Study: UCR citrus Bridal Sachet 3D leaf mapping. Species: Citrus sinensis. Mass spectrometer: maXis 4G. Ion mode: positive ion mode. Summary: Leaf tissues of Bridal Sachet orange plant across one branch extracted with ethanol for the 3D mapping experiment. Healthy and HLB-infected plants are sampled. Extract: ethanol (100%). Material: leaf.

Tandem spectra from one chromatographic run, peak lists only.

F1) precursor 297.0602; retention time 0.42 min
Product m/z;abundance
105.034;100
106.037;13
119.063;9
123.042;8
128.039;8
129.007;8
136.067;10
161.064;7
166.084;8
193.057;9
223.064;8
231.992;7
235.137;7
257.947;7
260.049;11
281.073;10
281.243;7
295.155;7

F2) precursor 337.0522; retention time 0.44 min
Product m/z;abundance
85.028;9
116.078;10
127.120;8
130.048;8
139.039;8
160.078;8
174.115;26
196.049;14
208.868;6
231.083;11
248.993;14
293.990;6
312.016;14
313.059;7
319.045;10
327.054;10
335.109;11
337.056;100

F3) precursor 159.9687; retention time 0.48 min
Product m/z;abundance
90.948;23
98.969;16
113.964;17
114.054;10
130.965;16
131.975;10
141.957;18
158.023;28
159.966;100

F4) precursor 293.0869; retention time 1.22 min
Product m/z;abundance
83.047;100
86.063;15
101.022;12
118.029;22
127.040;12
144.020;14
147.042;10
162.036;11
174.024;13
178.060;11
192.983;9
201.104;18
206.984;11
209.026;11
229.034;11
237.025;9
273.078;9
274.053;14

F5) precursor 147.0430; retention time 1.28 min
Product m/z;abundance
85.060;10
91.033;5
91.051;8
107.059;10
119.049;35
120.051;6
128.946;11
147.042;100

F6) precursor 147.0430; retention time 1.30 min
Product m/z;abundance
91.051;13
97.062;4
119.052;30
119.085;5
121.053;5
147.042;100

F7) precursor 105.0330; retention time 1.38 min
Product m/z;abundance
104.072;12
104.103;5
105.032;100
105.155;6

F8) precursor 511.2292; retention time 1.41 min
Product m/z;abundance
101.058;11
147.040;43
160.071;28
170.088;16
175.116;12
200.068;13
229.046;13
234.127;11
239.027;15
273.068;13
287.080;11
315.150;13
315.697;13
322.122;13
350.105;14
363.161;11
509.164;15
511.233;100

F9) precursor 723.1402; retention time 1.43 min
Product m/z;abundance
105.034;5
145.030;9
177.053;70
178.058;7
179.061;16
199.035;16
216.961;4
233.025;17
259.110;6
268.107;5
337.052;45
338.046;9
339.153;5
409.076;100
410.074;14
411.092;11
470.255;5
561.027;5

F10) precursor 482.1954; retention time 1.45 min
Product m/z;abundance
124.046;3
128.071;3
140.069;3
147.979;3
177.056;15
193.054;3
253.088;3
254.075;3
261.129;8
278.095;4
299.159;4
304.141;3
319.135;100
320.142;10
321.147;3
423.009;3
423.180;14
482.189;37

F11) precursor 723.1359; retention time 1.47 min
Product m/z;abundance
145.028;20
177.052;56
178.058;7
193.036;5
199.038;15
200.048;8
233.025;41
259.113;10
281.074;5
332.134;5
337.053;33
338.061;5
385.141;6
406.155;6
409.075;100
410.078;18
635.089;7
637.178;6

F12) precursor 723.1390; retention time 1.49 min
Product m/z;abundance
145.027;16
147.047;7
173.134;8
177.054;72
178.060;18
179.043;6
199.038;33
233.027;20
250.119;6
259.111;14
329.047;6
337.051;34
338.056;17
406.197;6
409.073;100
409.152;8
410.076;24
420.102;6

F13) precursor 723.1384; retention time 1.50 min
Product m/z;abundance
145.030;14
147.043;6
177.053;84
178.057;18
179.063;11
199.037;10
233.029;25
259.112;8
315.102;8
337.051;34
338.050;10
374.184;7
406.112;6
406.155;8
408.986;5
409.075;100
410.079;29
411.083;9

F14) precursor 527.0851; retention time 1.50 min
Product m/z;abundance
81.073;10
105.033;15
122.068;15
136.075;10
174.996;16
177.054;52
178.057;11
187.122;12
210.114;11
219.112;10
261.097;31
309.017;11
341.130;17
363.155;21
429.005;11
442.031;11
525.215;100
525.288;11

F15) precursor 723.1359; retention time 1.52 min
Product m/z;abundance
90.044;4
145.031;6
147.044;5
149.058;11
177.054;53
178.056;15
179.055;5
199.035;15
209.123;5
233.025;36
259.109;11
267.003;5
337.058;20
338.052;6
406.163;10
407.203;4
409.073;100
410.078;13

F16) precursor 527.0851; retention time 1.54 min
Product m/z;abundance
145.029;8
173.078;5
177.056;21
178.065;7
189.001;6
197.133;5
223.127;18
277.145;6
290.139;7
291.008;9
311.160;6
345.095;6
363.163;36
370.070;6
398.175;6
467.215;7
525.158;12
525.214;100

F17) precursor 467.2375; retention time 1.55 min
Product m/z;abundance
99.044;4
145.049;4
160.071;10
178.089;4
200.106;3
205.137;4
220.095;4
245.993;4
246.113;4
255.120;4
267.083;4
269.021;4
276.163;4
294.095;3
304.076;3
315.222;4
465.185;7
467.240;100

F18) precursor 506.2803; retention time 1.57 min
Product m/z;abundance
89.060;14
112.073;5
133.084;20
134.085;8
145.062;5
148.062;4
177.111;6
221.131;5
239.144;7
261.144;4
307.109;5
307.174;5
327.202;100
328.205;24
329.202;9
341.176;9
342.180;11
506.279;31

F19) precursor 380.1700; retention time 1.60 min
Product m/z;abundance
99.082;7
105.033;10
119.084;8
127.039;19
145.028;15
145.048;17
159.068;10
216.078;10
218.116;24
237.016;8
241.039;7
247.060;7
271.126;8
321.147;8
336.145;16
337.049;11
378.146;7
380.167;100

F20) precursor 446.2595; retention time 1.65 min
Product m/z;abundance
86.098;32
103.038;33
133.064;40
134.061;13
145.049;20
175.078;14
177.054;54
235.089;15
235.167;14
246.150;14
247.055;16
296.194;27
299.135;13
309.016;20
314.206;29
333.181;25
430.246;16
446.258;100

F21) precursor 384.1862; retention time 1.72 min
Product m/z;abundance
85.027;11
115.040;7
127.032;11
133.083;13
145.028;14
145.048;13
147.079;8
149.097;10
177.054;100
178.057;8
207.132;11
222.107;8
225.148;11
245.085;8
245.106;20
297.067;9
354.121;8
365.703;8

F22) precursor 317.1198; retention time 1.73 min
Product m/z;abundance
88.047;3
95.046;2
105.033;11
107.091;2
121.065;2
177.101;2
191.141;2
202.998;2
211.136;3
257.084;2
267.097;3
270.092;2
297.193;2
300.106;2
305.030;2
305.089;3
315.087;3
317.120;100

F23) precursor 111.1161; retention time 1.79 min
Product m/z;abundance
83.085;18
84.080;5
95.084;6
99.012;8
111.117;100

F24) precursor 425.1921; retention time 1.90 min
Product m/z;abundance
86.095;7
107.083;4
136.076;10
139.108;4
147.089;13
148.090;10
177.052;8
226.153;5
227.020;5
237.031;8
295.092;6
315.054;5
321.020;7
365.194;6
409.140;5
411.211;5
423.089;5
425.190;100

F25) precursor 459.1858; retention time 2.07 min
Product m/z;abundance
103.037;18
177.050;18
191.087;14
193.046;38
193.158;13
207.060;12
231.048;14
302.172;12
336.133;12
373.180;12
413.176;14
414.186;11
415.190;28
442.208;11
443.206;17
457.172;26
457.243;40
459.185;100

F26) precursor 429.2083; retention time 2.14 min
Product m/z;abundance
85.024;13
91.051;17
133.079;10
147.040;12
147.067;16
148.052;10
149.095;11
163.058;16
167.107;12
201.043;11
205.129;13
213.025;10
271.158;11
348.150;11
385.148;10
427.155;11
427.191;43
429.208;100

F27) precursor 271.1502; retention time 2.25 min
Product m/z;abundance
84.963;3
98.974;3
123.117;3
158.952;3
162.047;4
181.061;3
204.062;3
209.024;3
211.058;3
215.056;4
227.056;3
233.156;3
235.001;3
247.086;26
251.108;3
252.121;3
255.084;3
271.151;100

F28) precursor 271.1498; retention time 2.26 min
Product m/z;abundance
81.035;2
118.943;2
131.083;2
163.075;2
175.103;2
189.125;3
211.073;2
225.008;2
230.085;2
241.079;2
243.097;1
247.073;2
247.097;2
255.250;2
271.150;100

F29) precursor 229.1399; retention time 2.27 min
Product m/z;abundance
97.058;7
107.087;8
118.076;4
136.108;5
146.968;7
147.045;5
155.067;8
167.067;4
169.090;5
174.048;7
176.999;8
185.098;8
219.079;11
229.139;100

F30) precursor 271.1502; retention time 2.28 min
Product m/z;abundance
109.031;5
121.063;3
175.007;3
182.028;3
183.023;2
184.083;2
204.973;1
216.128;4
219.025;4
229.078;3
243.012;3
247.084;8
251.089;2
253.101;3
255.020;2
269.138;3
271.150;100

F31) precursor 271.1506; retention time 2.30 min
Product m/z;abundance
93.073;3
130.073;2
135.039;2
172.989;2
186.034;2
203.040;2
205.090;2
207.055;2
213.085;2
238.107;3
245.024;1
247.077;2
252.092;5
253.006;2
263.064;2
267.055;2
269.146;3
271.150;100

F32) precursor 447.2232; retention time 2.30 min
Product m/z;abundance
83.048;15
93.072;40
103.035;17
121.103;33
127.040;21
131.045;41
147.096;14
149.097;41
165.130;15
167.107;56
173.025;14
197.109;19
217.131;15
233.113;18
283.155;15
293.111;17
311.151;100
312.150;25

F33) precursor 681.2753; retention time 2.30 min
Product m/z;abundance
172.037;15
204.066;24
206.083;11
245.089;9
259.107;50
301.117;75
302.129;18
313.119;12
319.127;70
320.128;26
337.138;100
338.147;35
345.142;14
361.090;60
484.203;9
523.153;11
663.279;9
681.269;10

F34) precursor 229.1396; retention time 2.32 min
Product m/z;abundance
87.044;8
115.099;13
122.050;8
148.086;6
153.014;10
171.116;8
181.951;13
191.010;9
204.967;8
229.138;100

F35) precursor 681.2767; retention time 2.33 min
Product m/z;abundance
85.028;17
137.060;14
173.040;13
203.121;17
204.062;13
259.104;55
260.117;15
284.105;13
301.116;33
302.120;17
311.135;14
313.121;13
319.126;74
337.139;100
338.140;31
361.088;17
361.108;15
679.336;14

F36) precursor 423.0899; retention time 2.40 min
Product m/z;abundance
85.063;2
141.012;2
144.070;2
175.036;2
176.069;13
177.041;2
177.073;4
271.043;4
283.059;2
303.010;2
337.096;3
338.113;2
340.133;2
361.081;2
379.097;8
380.091;5
381.102;3
423.090;100

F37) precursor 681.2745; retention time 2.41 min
Product m/z;abundance
140.073;9
204.067;13
229.102;9
259.106;65
260.113;12
273.126;7
301.118;95
302.123;12
313.121;13
319.127;80
320.130;15
337.137;100
338.141;38
345.141;15
526.217;8
663.269;11
664.277;8
681.276;7

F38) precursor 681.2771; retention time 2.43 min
Product m/z;abundance
174.055;8
190.055;8
204.067;10
253.094;7
259.104;48
273.122;12
301.119;59
302.122;12
319.128;96
320.130;12
337.139;100
337.183;8
338.141;16
345.142;11
505.189;10
526.210;10
663.275;7
681.277;9

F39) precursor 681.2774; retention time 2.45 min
Product m/z;abundance
147.044;14
174.091;14
177.065;19
204.064;34
207.063;27
259.106;55
260.113;23
301.114;72
302.120;29
303.118;13
313.118;20
319.127;43
320.135;33
337.140;100
526.237;14
527.265;14
679.305;24
679.344;15

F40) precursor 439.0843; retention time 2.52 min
Product m/z;abundance
93.075;13
137.131;11
145.046;19
151.109;20
159.002;27
231.050;20
232.059;11
243.159;11
285.077;12
289.053;16
321.055;17
365.073;11
407.056;54
408.068;21
422.172;12
437.210;13
437.236;13
439.088;100

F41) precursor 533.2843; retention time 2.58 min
Product m/z;abundance
121.101;6
160.074;6
164.081;5
167.109;7
178.084;7
254.105;6
322.240;5
373.163;5
385.130;7
470.188;5
498.202;7
514.125;5
517.331;9
530.218;8
531.218;14
531.267;9
531.303;6
533.282;100

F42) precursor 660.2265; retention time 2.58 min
Product m/z;abundance
93.071;24
107.090;21
121.101;28
125.056;25
151.074;100
161.132;56
169.085;57
193.053;19
207.135;70
225.147;44
301.115;32
340.089;25
351.089;39
375.087;19
441.104;22
444.671;20
471.125;25
660.218;37

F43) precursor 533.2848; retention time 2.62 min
Product m/z;abundance
85.030;6
103.073;5
119.099;5
120.064;5
121.100;8
125.056;6
137.130;4
160.067;9
179.058;5
190.085;4
201.052;5
207.064;7
224.127;5
233.156;5
339.217;5
517.314;5
531.256;6
533.288;100

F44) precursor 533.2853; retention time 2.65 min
Product m/z;abundance
89.060;3
93.069;3
113.064;3
121.102;4
146.061;3
149.096;3
160.072;11
175.039;3
178.060;4
206.044;6
207.055;3
226.122;3
295.102;3
319.231;3
514.219;3
516.191;3
530.205;3
533.288;100

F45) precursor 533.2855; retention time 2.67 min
Product m/z;abundance
97.031;20
103.074;34
133.086;28
133.103;15
147.100;27
149.098;21
160.074;13
171.047;13
177.055;47
177.112;21
178.058;21
207.064;17
335.090;17
335.195;14
449.161;18
480.173;14
517.319;100
533.280;85

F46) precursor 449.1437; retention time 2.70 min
Product m/z;abundance
129.053;19
163.073;28
167.108;28
177.053;39
195.029;35
218.029;18
219.024;33
245.049;26
263.055;100
264.057;34
281.066;26
303.084;55
304.087;19
345.092;48
357.127;20
369.107;23
370.098;22
413.126;58

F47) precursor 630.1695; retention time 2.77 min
Product m/z;abundance
85.028;9
147.063;7
153.016;20
177.055;14
179.031;8
195.027;6
303.085;100
304.087;27
331.098;10
377.055;11
395.066;6
431.129;10
449.147;17
465.136;27
466.146;7
476.116;20
477.121;6
630.168;15

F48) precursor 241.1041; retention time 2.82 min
Product m/z;abundance
223.125;5
241.103;100

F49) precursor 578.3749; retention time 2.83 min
Product m/z;abundance
103.075;35
121.056;10
147.041;18
167.037;10
168.057;11
177.054;39
207.064;10
259.089;10
265.115;10
271.059;35
433.120;22
459.113;10
467.128;11
479.152;12
526.262;11
561.330;25
575.232;10
578.380;100

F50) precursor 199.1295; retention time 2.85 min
Product m/z;abundance
135.944;4
146.958;5
174.976;9
177.980;6
181.117;3
199.129;100

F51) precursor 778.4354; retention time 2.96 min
Product m/z;abundance
141.099;5
207.063;4
212.136;3
237.141;4
306.199;3
326.156;3
334.178;3
351.206;3
383.195;3
480.250;4
481.235;3
492.264;3
565.342;4
750.444;7
751.453;4
761.409;6
775.161;3
778.437;100

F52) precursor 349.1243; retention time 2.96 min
Product m/z;abundance
129.002;9
136.073;7
139.007;11
165.993;8
191.056;8
201.109;9
227.178;7
234.028;10
245.115;41
262.048;11
302.134;7
317.068;13
317.110;11
318.147;9
331.166;7
332.052;9
347.188;15
349.125;100

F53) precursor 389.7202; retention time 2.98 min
Product m/z;abundance
86.095;22
177.108;14
191.151;10
249.132;11
264.122;12
297.086;10
332.171;10
340.169;10
340.199;31
340.699;21
341.197;11
346.066;11
354.218;15
354.747;10
375.723;60
381.721;12
387.276;10
389.723;100

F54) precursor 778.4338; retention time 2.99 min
Product m/z;abundance
168.065;2
171.107;2
179.116;3
207.068;2
209.142;2
211.127;4
212.138;5
237.133;3
303.082;2
306.192;3
309.195;3
334.193;6
351.218;4
733.398;3
750.442;5
751.438;4
761.411;3
778.437;100

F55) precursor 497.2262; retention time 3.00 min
Product m/z;abundance
95.052;19
131.044;18
135.109;19
177.061;11
179.031;12
211.168;13
245.224;12
299.252;22
300.262;15
306.338;12
311.147;17
323.163;11
327.125;15
345.010;11
407.129;11
415.206;15
495.722;15
497.228;100

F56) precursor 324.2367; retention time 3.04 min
Product m/z;abundance
81.069;8
95.079;10
109.069;10
115.077;17
117.090;81
133.075;9
155.099;8
157.123;8
159.122;8
175.130;19
177.056;12
230.082;8
253.040;8
289.195;8
307.205;23
309.226;100
310.235;11
315.123;8

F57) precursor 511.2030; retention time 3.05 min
Product m/z;abundance
127.039;6
159.093;6
165.093;4
191.078;15
192.087;4
216.074;9
263.139;6
271.108;5
307.128;16
308.124;4
350.127;4
415.153;4
433.160;6
451.165;10
494.178;100
495.179;39
509.127;6
509.207;5

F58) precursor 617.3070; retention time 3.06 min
Product m/z;abundance
121.030;8
133.109;11
146.105;9
173.097;11
173.123;11
195.063;10
205.124;10
214.084;8
272.135;8
284.095;8
291.160;7
301.093;9
308.108;7
309.106;22
347.090;7
602.398;8
615.259;18
617.308;100

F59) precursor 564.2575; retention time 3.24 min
Product m/z;abundance
127.036;10
147.061;12
149.058;15
163.078;10
177.046;22
177.072;13
179.048;27
180.047;12
193.119;17
213.121;12
239.163;21
251.128;11
308.089;100
309.091;26
310.096;10
342.164;10
433.112;17
546.247;23

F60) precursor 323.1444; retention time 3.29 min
Product m/z;abundance
97.032;14
105.089;9
119.084;8
121.031;10
143.142;13
158.996;9
161.149;10
177.126;10
207.062;9
219.071;7
245.045;11
251.128;9
253.039;7
260.086;11
307.184;8
319.982;7
321.165;10
323.146;100
